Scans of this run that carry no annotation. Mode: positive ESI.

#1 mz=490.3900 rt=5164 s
{"mz": [289.1517, 332.2823, 344.2347, 347.1828, 360.2322, 366.1649, 377.7273, 391.2788, 402.1909, 403.1794, 404.3722, 405.2003, 416.2966, 427.2275, 430.3060, 432.2626, 434.4705, 439.3745, 445.2724, 446.2231, 447.1860, 448.1780, 450.1014, 454.3781, 455.3317, 471.4818, 472.3304, 473.2654], "y": [7, 7, 6, 6, 10, 6, 6, 73, 7, 7, 5, 7, 9, 8, 23, 11, 5, 5, 16, 6, 6, 8, 7, 11, 16, 10, 100, 62]}

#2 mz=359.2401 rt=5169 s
{"mz": [100.1179, 123.0720, 137.0674, 183.0027, 197.0194, 211.0735, 221.1733, 227.2270, 229.1012, 246.1130, 255.1627, 257.1975, 271.1802, 277.2483, 285.2667, 295.1372, 299.0085, 299.9736, 301.1666, 302.0548, 303.2017, 313.3910, 314.1828, 315.2261, 317.1748, 323.2023, 341.2955, 342.3146], "y": [7, 15, 6, 8, 12, 14, 8, 14, 12, 6, 8, 8, 28, 9, 11, 6, 40, 9, 15, 10, 18, 11, 11, 8, 10, 10, 100, 36]}

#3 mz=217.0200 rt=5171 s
{"mz": [111.0862, 114.0824, 115.0512, 121.1349, 125.0449, 129.0919, 135.1407, 147.0699, 149.0712, 150.0299, 155.0069, 156.1382, 157.0702, 158.0676, 159.1773, 160.1252, 173.0589, 174.1277, 175.0755, 176.0414, 183.0245, 185.1382, 187.1760, 189.1405, 190.1038, 198.1189, 199.0927, 200.1312], "y": [12, 6, 14, 6, 6, 6, 5, 24, 12, 4, 51, 12, 72, 33, 5, 8, 76, 12, 30, 95, 21, 4, 7, 18, 8, 6, 100, 17]}

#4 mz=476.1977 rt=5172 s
{"mz": [221.0459, 290.2147, 295.1630, 369.1159, 416.4832, 418.3478, 419.2931, 420.3466, 441.2831, 443.1989, 457.5094, 459.2452], "y": [7, 3, 7, 34, 6, 4, 3, 14, 4, 7, 6, 100]}

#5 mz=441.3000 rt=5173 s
{"mz": [129.0181, 137.0549, 237.1028, 239.2220, 253.1606, 255.2418, 259.1122, 267.2220, 269.1949, 283.2188, 287.2940, 295.1045, 309.1721, 311.1717, 315.2244, 323.2270, 329.1789, 353.2058, 367.2342, 381.2328, 383.1812, 385.2906, 395.3792, 405.4411, 406.2997, 422.3554, 423.3824, 424.4309], "y": [12, 10, 11, 9, 13, 9, 14, 9, 22, 20, 16, 9, 24, 27, 23, 10, 9, 19, 26, 39, 20, 12, 11, 13, 10, 8, 100, 35]}

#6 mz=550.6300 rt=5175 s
{"mz": [221.0488, 239.1838, 270.3047, 295.1145, 350.3073, 369.2245, 443.1332, 490.4569, 491.3581, 492.3939, 493.2426, 495.3430, 505.5977, 508.1923, 517.2573, 532.6759, 533.3470, 534.3485, 542.0534], "y": [35, 9, 19, 25, 15, 32, 22, 12, 8, 8, 6, 46, 5, 5, 7, 87, 100, 12, 8]}

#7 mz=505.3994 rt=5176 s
{"mz": [267.2422, 283.1208, 316.2666, 331.3257, 347.3620, 365.0841, 378.0084, 387.2599, 391.3669, 406.4257, 417.2150, 418.3964, 429.1897, 431.4552, 443.4385, 445.3718, 446.4276, 447.0473, 447.9855, 459.4076, 460.1709, 461.2489, 469.2212, 487.2926, 488.2919, 489.2919, 497.1917, 505.4048], "y": [5, 18, 5, 4, 6, 5, 5, 6, 8, 5, 14, 8, 5, 18, 5, 32, 5, 23, 11, 9, 6, 6, 6, 84, 33, 5, 17, 100]}

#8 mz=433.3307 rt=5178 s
{"mz": [85.0817, 99.0560, 126.9844, 141.0002, 148.9408, 208.9766, 210.8669, 275.0044, 289.0166, 293.1028, 307.1088, 318.8730, 320.8612, 321.9440, 322.8790, 323.7663, 345.0419, 373.2773, 375.1899, 415.2998, 416.1929], "y": [29, 15, 52, 60, 15, 6, 7, 100, 92, 24, 20, 9, 58, 4, 41, 5, 4, 5, 4, 15, 6]}

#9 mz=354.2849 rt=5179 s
{"mz": [103.0601, 175.0768, 336.3788, 337.2329], "y": [100, 69, 6, 29]}

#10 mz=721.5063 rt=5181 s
{"mz": [100.1123, 105.1077, 135.9659, 137.0577, 184.0730, 185.0772, 195.0989, 217.8111, 254.0251, 260.1826, 276.7590, 399.9479, 435.1787, 462.8528, 472.2182, 528.4519], "y": [7, 5, 4, 8, 100, 14, 6, 5, 4, 5, 5, 4, 4, 5, 5, 5]}

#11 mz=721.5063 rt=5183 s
{"mz": [184.0900, 403.2057, 461.2606, 465.3623, 469.4456, 475.3580, 485.4124, 515.4147, 517.2810, 533.4007, 535.6606, 573.5144, 575.4254, 589.5430, 591.4488, 601.5270, 607.4236, 633.4528, 635.6602, 661.5311, 663.5006, 675.6547, 685.5377, 687.3190, 689.5818, 702.9342, 703.6407, 704.4482], "y": [35, 12, 15, 12, 12, 17, 14, 12, 19, 20, 11, 12, 15, 19, 35, 11, 11, 18, 13, 71, 25, 11, 18, 11, 11, 33, 100, 32]}

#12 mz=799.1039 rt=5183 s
{"mz": [95.9434, 100.1118, 123.0419, 172.0686, 172.9940, 177.0030, 181.0829, 184.0731, 246.9048, 260.2749, 263.1671, 288.7208, 314.9228, 375.0313, 395.9547, 396.6546, 429.0641, 577.8683], "y": [6, 10, 12, 7, 6, 7, 10, 100, 7, 7, 7, 7, 14, 6, 7, 6, 50, 6]}

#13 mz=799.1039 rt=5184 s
{"mz": [184.0591, 411.1386, 421.3077, 429.0921, 497.3580, 499.3979, 524.5535, 547.4480, 605.2219, 609.5070, 657.7285, 669.4536, 687.7629, 697.8180, 711.6971, 723.6318, 724.4402, 737.6925, 738.9698, 739.6772, 740.7555, 741.4800, 755.6241, 756.7795, 763.3295, 765.6022, 780.7784, 781.7318], "y": [15, 13, 10, 16, 10, 7, 9, 9, 15, 10, 28, 13, 7, 8, 14, 8, 9, 8, 14, 100, 35, 12, 9, 7, 8, 11, 76, 95]}

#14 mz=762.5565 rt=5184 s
{"mz": [100.1123, 184.0733, 185.0771, 495.2654, 551.3278, 607.3907], "y": [100, 86, 4, 10, 15, 10]}

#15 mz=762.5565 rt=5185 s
{"mz": [184.0336, 607.3646, 663.4473, 664.0552, 702.4132, 744.7172, 745.7476], "y": [25, 10, 100, 6, 3, 10, 5]}

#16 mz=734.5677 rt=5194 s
{"mz": [184.0255, 674.5813, 716.6884, 717.6594], "y": [100, 3, 5, 5]}

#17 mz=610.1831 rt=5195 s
{"mz": [100.1121, 149.0447, 167.0553, 221.0840, 225.0426, 239.0945, 255.2316, 266.9988, 268.9787, 281.0511, 283.2632, 285.0095, 299.0617, 311.2933, 326.9659, 344.9760, 355.0695, 400.9844, 415.0370, 418.9954], "y": [6, 48, 9, 59, 7, 25, 4, 17, 4, 35, 25, 100, 43, 4, 3, 17, 84, 29, 7, 16]}

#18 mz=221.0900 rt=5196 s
{"mz": [102.9524, 104.9681, 116.9680, 118.9837, 132.9994, 160.9267, 161.0305, 179.0411, 221.0877], "y": [1, 3, 2, 32, 2, 1, 30, 8, 100]}

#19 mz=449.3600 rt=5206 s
{"mz": [85.1157, 123.0640, 141.1068, 142.0691, 143.0709, 149.0356, 289.1332, 290.1573, 291.1385, 307.2267, 308.1705, 309.1452, 319.1453, 335.2891, 347.3387, 349.3216, 361.3405, 375.2886, 387.3119, 389.2403, 391.3307, 403.3075, 405.4861, 413.3710, 431.3142, 432.3957, 433.0928, 440.1949], "y": [29, 4, 72, 61, 21, 7, 40, 100, 94, 12, 23, 31, 6, 7, 5, 4, 11, 7, 4, 33, 12, 5, 5, 9, 84, 13, 24, 5]}

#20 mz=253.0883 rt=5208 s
{"mz": [123.0957, 125.1042, 168.9872, 175.1611, 177.1324, 179.0435, 181.1503, 192.9998, 194.9846, 196.0330, 197.1303, 207.1519, 210.9639, 217.2126, 225.1416, 235.1131, 236.1754], "y": [4, 4, 10, 3, 4, 3, 3, 15, 18, 4, 5, 5, 100, 15, 4, 67, 3]}

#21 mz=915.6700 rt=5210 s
{"mz": [469.3489, 785.5637, 841.4852, 855.9862, 897.3303, 898.0695], "y": [100, 3, 3, 8, 9, 5]}

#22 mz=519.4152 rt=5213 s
{"mz": [195.0982, 197.2031, 253.2146, 255.2160, 313.2330, 327.2377, 329.2204, 349.3991, 371.3065, 387.2338, 389.2878, 403.3159, 419.2893, 425.3680, 431.3841, 443.3088, 445.2433, 457.4274, 459.2528, 461.3598, 473.4310, 475.4016, 477.5653, 483.2884, 501.4390, 502.3333, 503.0880, 510.4734], "y": [8, 5, 6, 6, 7, 8, 5, 5, 9, 14, 5, 5, 6, 6, 5, 5, 15, 6, 33, 20, 6, 6, 6, 13, 100, 23, 12, 6]}

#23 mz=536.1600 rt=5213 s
{"mz": [100.1123, 147.0654, 149.0449, 167.0554, 221.0844, 223.0634, 239.0946, 281.0513, 299.0619, 302.9078, 320.9195, 326.9655, 341.0179, 344.9764, 358.8446, 359.0285, 415.0367, 417.8573, 433.8514, 434.8597, 451.8616, 476.8704, 503.1060], "y": [4, 4, 48, 10, 11, 10, 5, 81, 100, 3, 6, 5, 10, 15, 4, 16, 55, 20, 3, 3, 4, 34, 7]}

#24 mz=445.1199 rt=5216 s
{"mz": [100.1124, 123.0418, 137.0570, 149.0447, 155.9095, 167.0551, 179.1051, 181.0837, 181.2322, 183.0628, 184.9858, 190.2153, 195.0275, 195.0993, 223.0627, 225.0428, 237.1464, 239.1250, 253.1414, 255.1203, 311.2916, 313.1625, 324.9862, 329.1541, 341.0175, 359.0283, 371.2056, 385.2469], "y": [20, 16, 9, 46, 5, 8, 6, 21, 6, 15, 6, 6, 5, 23, 6, 11, 13, 10, 23, 15, 6, 30, 6, 9, 63, 100, 10, 6]}

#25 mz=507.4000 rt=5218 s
{"mz": [253.1233, 271.1306, 307.2288, 319.2785, 321.3736, 335.1746, 337.2867, 345.2560, 365.2194, 377.2763, 389.3003, 393.3563, 407.3926, 419.3782, 431.4843, 433.4308, 445.4927, 447.3952, 448.4393, 449.3863, 450.0692, 461.4261, 462.3956, 465.4121, 471.5331, 489.3956, 490.3524, 491.2691], "y": [4, 4, 3, 5, 6, 4, 3, 5, 3, 5, 3, 3, 8, 10, 5, 7, 5, 33, 9, 14, 18, 19, 86, 4, 9, 100, 16, 4]}

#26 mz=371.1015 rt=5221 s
{"mz": [116.9679, 149.0449, 195.0357, 266.9987, 268.9495, 285.0095, 310.9966, 329.0069, 355.0695], "y": [23, 4, 100, 4, 9, 29, 7, 5, 15]}

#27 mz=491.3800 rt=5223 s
{"mz": [123.1176, 210.8301, 255.1529, 291.1897, 297.1193, 305.1869, 309.2609, 329.2408, 333.2952, 345.2534, 361.2185, 379.1312, 391.3669, 392.3174, 403.2509, 406.3140, 417.3411, 431.2584, 433.2673, 435.2310, 445.3723, 447.3502, 449.2446, 450.0746, 455.3985, 473.3755, 474.2914, 482.8634], "y": [5, 4, 5, 4, 6, 4, 4, 6, 6, 4, 6, 4, 7, 8, 15, 4, 10, 41, 14, 12, 7, 4, 5, 8, 10, 100, 19, 11]}

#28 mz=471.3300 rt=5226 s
{"mz": [209.1179, 227.1294, 235.1484, 251.0896, 265.0717, 267.1046, 270.2081, 271.2271, 281.1479, 283.2137, 309.1429, 311.1666, 325.1829, 330.1693, 339.2428, 341.1443, 359.2573, 369.1523, 383.1458, 397.1147, 399.2363, 411.2338, 413.1736, 426.3589, 435.3516, 453.2135, 454.3263, 471.3287], "y": [2, 1, 1, 1, 1, 2, 4, 5, 1, 4, 2, 2, 2, 2, 2, 3, 2, 2, 4, 3, 2, 5, 5, 1, 2, 12, 4, 100]}

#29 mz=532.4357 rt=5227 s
{"mz": [181.0767, 268.1314, 313.1428, 402.2544, 403.3123, 413.8094, 428.3403, 431.2668, 433.2989, 448.1296, 457.1163, 458.3753, 461.2503, 469.3695, 472.2966, 473.2646, 474.2786, 475.1694, 488.4995, 490.4821, 496.4059, 497.3431, 514.3889, 515.3537], "y": [3, 4, 4, 4, 4, 5, 4, 3, 29, 3, 4, 8, 3, 4, 12, 5, 12, 4, 3, 4, 4, 3, 63, 100]}

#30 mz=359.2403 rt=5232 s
{"mz": [100.0952, 113.1093, 115.1033, 123.0946, 136.9917, 163.1249, 179.1599, 197.1156, 211.0673, 235.1902, 237.0991, 255.1778, 256.2596, 269.8874, 271.0901, 277.1309, 283.2015, 285.1935, 299.1475, 301.1290, 314.1809, 317.2268, 321.2672, 331.2475, 341.2213, 342.1855, 349.8437, 359.2395], "y": [4, 2, 2, 5, 4, 3, 2, 3, 5, 2, 4, 2, 3, 2, 12, 2, 3, 9, 13, 5, 5, 6, 2, 2, 38, 15, 2, 100]}

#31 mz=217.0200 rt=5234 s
{"mz": [111.1170, 115.0573, 133.0627, 135.1806, 139.1270, 147.1455, 155.0619, 157.1211, 157.9763, 159.1510, 161.0863, 171.1060, 173.0595, 173.9508, 176.0843, 181.0563, 183.1071, 185.2127, 189.2224, 199.0934, 200.0947], "y": [9, 5, 5, 4, 4, 19, 40, 100, 17, 8, 4, 4, 67, 13, 68, 7, 8, 14, 4, 100, 16]}

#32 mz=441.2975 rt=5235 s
{"mz": [123.1254, 129.0720, 137.0468, 181.1096, 185.0835, 193.0593, 237.1564, 251.1354, 253.1590, 267.2623, 269.2176, 283.1182, 293.2393, 295.2020, 309.1276, 311.1677, 315.1796, 323.3883, 353.2767, 367.2205, 381.2223, 383.2266, 384.1945, 385.2998, 395.3945, 422.4742, 423.3259, 424.1899], "y": [13, 10, 11, 9, 11, 10, 15, 19, 17, 9, 25, 40, 10, 12, 31, 23, 26, 13, 21, 18, 51, 13, 10, 12, 19, 12, 100, 38]}

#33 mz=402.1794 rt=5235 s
{"mz": [100.1122, 105.0312, 112.0820, 118.8715, 281.0938, 283.2646, 365.3153, 366.3264, 383.3324, 384.3331], "y": [100, 4, 5, 5, 4, 8, 8, 5, 14, 12]}

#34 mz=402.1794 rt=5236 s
{"mz": [100.0662, 123.0409, 157.0367, 185.1006, 254.1448, 257.1028, 272.1211, 275.1399, 281.2617, 283.1287, 285.0623, 295.1401, 302.0412, 314.2278, 317.2120, 321.2393, 325.2215, 331.2201, 339.1111, 342.2168, 344.1332, 357.1788, 365.3273, 366.3279, 367.1986, 383.4065, 384.2800, 385.1544], "y": [30, 7, 6, 6, 6, 8, 9, 6, 7, 12, 7, 6, 7, 11, 8, 11, 8, 6, 9, 25, 8, 12, 10, 12, 11, 26, 92, 100]}

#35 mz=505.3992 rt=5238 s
{"mz": [261.1122, 269.2354, 273.1740, 283.1290, 305.3043, 311.1918, 323.2038, 337.2359, 343.2150, 349.2579, 387.3230, 388.1635, 389.3200, 417.2581, 421.2163, 445.4175, 447.1967, 448.1239, 449.4287, 459.5473, 460.3719, 461.4857, 462.3039, 479.5028, 486.7265, 487.4677, 488.4002, 496.9859], "y": [4, 5, 4, 7, 6, 8, 5, 4, 8, 5, 6, 4, 5, 11, 5, 23, 21, 4, 7, 6, 9, 6, 4, 4, 10, 100, 12, 23]}

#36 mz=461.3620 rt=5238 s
{"mz": [100.1121, 109.1011, 123.0419, 144.9580, 149.0232, 181.0823, 187.1758, 195.0990, 255.1185, 269.1355, 329.1563, 387.1707, 461.3592], "y": [12, 4, 4, 3, 100, 4, 3, 4, 13, 7, 5, 6, 16]}

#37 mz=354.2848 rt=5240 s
{"mz": [103.0552, 175.0211, 336.3419, 337.2000], "y": [100, 68, 7, 29]}

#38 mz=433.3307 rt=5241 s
{"mz": [85.1076, 99.0759, 127.0513, 141.0721, 148.9438, 167.0634, 208.9810, 210.9413, 274.2474, 275.1182, 289.0641, 293.1295, 307.1331, 318.9153, 320.8856, 321.9817, 322.9084, 345.1716, 375.0884, 387.3330, 397.2744, 415.3567, 416.2680], "y": [31, 20, 59, 59, 21, 4, 5, 6, 6, 87, 100, 23, 25, 8, 64, 4, 49, 6, 5, 3, 3, 20, 8]}

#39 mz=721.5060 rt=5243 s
{"mz": [100.1123, 123.0415, 126.0802, 167.1172, 181.0833, 184.0732, 185.0773, 229.9331, 353.7361, 398.2640, 401.8769, 439.2854, 505.8147, 549.3239, 579.0134, 589.6341, 599.0723, 646.0670, 704.2751, 706.4647], "y": [11, 10, 6, 5, 9, 100, 18, 5, 5, 5, 6, 5, 5, 5, 6, 5, 5, 5, 6, 5]}

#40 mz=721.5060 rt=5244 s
{"mz": [184.1246, 255.0510, 469.4507, 475.4155, 489.3922, 495.4290, 527.3721, 531.4089, 533.3862, 535.4302, 547.6113, 575.3363, 591.4651, 595.5422, 607.4663, 621.3351, 623.6309, 633.4766, 645.6564, 647.5553, 659.9508, 661.4568, 663.6044, 664.5198, 676.6975, 677.4814, 702.8347, 703.5714], "y": [22, 11, 16, 16, 24, 12, 15, 18, 25, 11, 23, 16, 12, 19, 16, 13, 11, 25, 13, 26, 13, 100, 18, 16, 13, 12, 26, 100]}

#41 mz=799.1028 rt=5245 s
{"mz": [184.1001, 407.1924, 429.1997, 467.4255, 529.3390, 539.6112, 547.2238, 569.4197, 605.1649, 611.4423, 617.0361, 635.7136, 658.7683, 668.5668, 669.4969, 711.6407, 714.1470, 738.6289, 739.6000, 740.6465, 741.5494, 755.5864, 756.6865, 763.0345, 763.7194, 780.8325, 781.7509, 782.6392], "y": [21, 13, 16, 13, 10, 16, 10, 10, 21, 11, 13, 10, 13, 11, 18, 19, 11, 30, 100, 41, 39, 41, 13, 12, 16, 76, 94, 17]}

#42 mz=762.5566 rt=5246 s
{"mz": [100.1121, 184.0731, 185.0763, 495.2652, 551.3276, 607.3895], "y": [100, 87, 4, 9, 15, 8]}

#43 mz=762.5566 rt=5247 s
{"mz": [184.0280, 607.4541, 663.4769, 664.5659, 744.5803, 745.6390], "y": [21, 6, 100, 4, 10, 6]}

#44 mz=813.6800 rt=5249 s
{"mz": [183.9608, 627.5902, 628.6196, 673.5250, 727.9630, 751.7057, 753.5580, 754.5935, 755.5504, 756.5817, 794.8158, 795.7251, 796.5549], "y": [100, 4, 16, 6, 3, 5, 10, 7, 5, 5, 4, 45, 8]}

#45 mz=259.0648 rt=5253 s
{"mz": [115.0826, 125.0076, 137.1433, 142.9558, 144.9453, 153.0210, 156.9601, 163.1443, 171.0309, 173.1182, 174.1783, 175.1294, 177.0054, 185.1279, 193.1682, 195.0678, 198.9848, 200.0611, 201.0669, 203.1316, 213.1982, 217.0047, 217.9241, 223.1100, 227.0826, 231.1189, 241.1296, 242.1868], "y": [4, 5, 6, 8, 7, 5, 36, 4, 10, 8, 11, 15, 8, 17, 13, 12, 31, 9, 15, 14, 10, 77, 14, 17, 15, 15, 100, 20]}

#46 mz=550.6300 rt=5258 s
{"mz": [221.0707, 239.2276, 270.2013, 295.0581, 350.3773, 351.2672, 369.1367, 420.2965, 443.1178, 490.4006, 491.4345, 492.5522, 495.2969, 515.4391, 531.9076, 532.9548, 533.8987, 541.8033], "y": [22, 5, 13, 10, 16, 3, 20, 3, 15, 8, 5, 5, 30, 4, 4, 100, 13, 6]}

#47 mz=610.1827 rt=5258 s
{"mz": [100.1121, 149.0448, 167.0554, 221.0840, 239.0947, 266.9987, 281.0510, 283.2632, 285.0095, 299.0616, 344.9766, 355.0697, 400.9848, 415.0369, 418.9941], "y": [4, 20, 4, 32, 16, 5, 19, 12, 39, 20, 6, 100, 13, 10, 8]}

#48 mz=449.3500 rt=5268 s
{"mz": [99.0848, 100.0955, 123.0978, 141.0706, 142.1253, 149.0492, 150.0134, 221.1752, 289.1735, 290.1615, 291.1505, 307.3430, 308.1864, 309.1968, 347.3109, 349.2270, 361.3185, 375.3991, 387.4380, 389.2472, 391.2641, 392.1772, 403.3340, 405.3673, 413.4494, 431.3802, 432.4702, 433.1278], "y": [18, 16, 5, 75, 63, 7, 4, 4, 47, 64, 100, 10, 27, 38, 6, 4, 10, 6, 4, 31, 16, 5, 5, 4, 5, 87, 14, 12]}

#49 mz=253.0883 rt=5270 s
{"mz": [123.0722, 169.0849, 193.0838, 195.0301, 197.1560, 207.1124, 211.0681, 217.2464, 235.1815, 236.0503], "y": [6, 7, 16, 21, 3, 5, 100, 8, 49, 5]}

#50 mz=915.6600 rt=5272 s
{"mz": [469.3172, 855.7886, 857.8196, 897.0923, 897.9120], "y": [100, 6, 3, 4, 15]}

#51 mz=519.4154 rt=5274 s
{"mz": [123.0655, 181.0202, 251.0592, 255.1041, 281.1588, 283.1997, 295.2034, 313.0962, 327.2101, 371.2585, 387.1944, 403.2872, 420.2699, 431.4070, 443.2584, 445.3100, 447.4200, 457.4488, 459.3482, 460.4793, 461.3413, 473.4721, 477.4211, 483.5409, 500.6576, 501.4569, 502.3867, 503.2563], "y": [7, 8, 7, 15, 11, 7, 9, 11, 10, 12, 17, 9, 9, 15, 8, 18, 7, 12, 34, 12, 38, 7, 8, 12, 13, 100, 25, 8]}

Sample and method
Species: Mus musculus
Acquired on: LTQ Orbitrap Velos
Study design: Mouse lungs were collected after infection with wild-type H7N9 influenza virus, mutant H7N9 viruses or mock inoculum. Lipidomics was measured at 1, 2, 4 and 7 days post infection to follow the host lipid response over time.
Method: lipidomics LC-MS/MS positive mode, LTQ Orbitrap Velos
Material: lung
Time: 1 days
Dataset: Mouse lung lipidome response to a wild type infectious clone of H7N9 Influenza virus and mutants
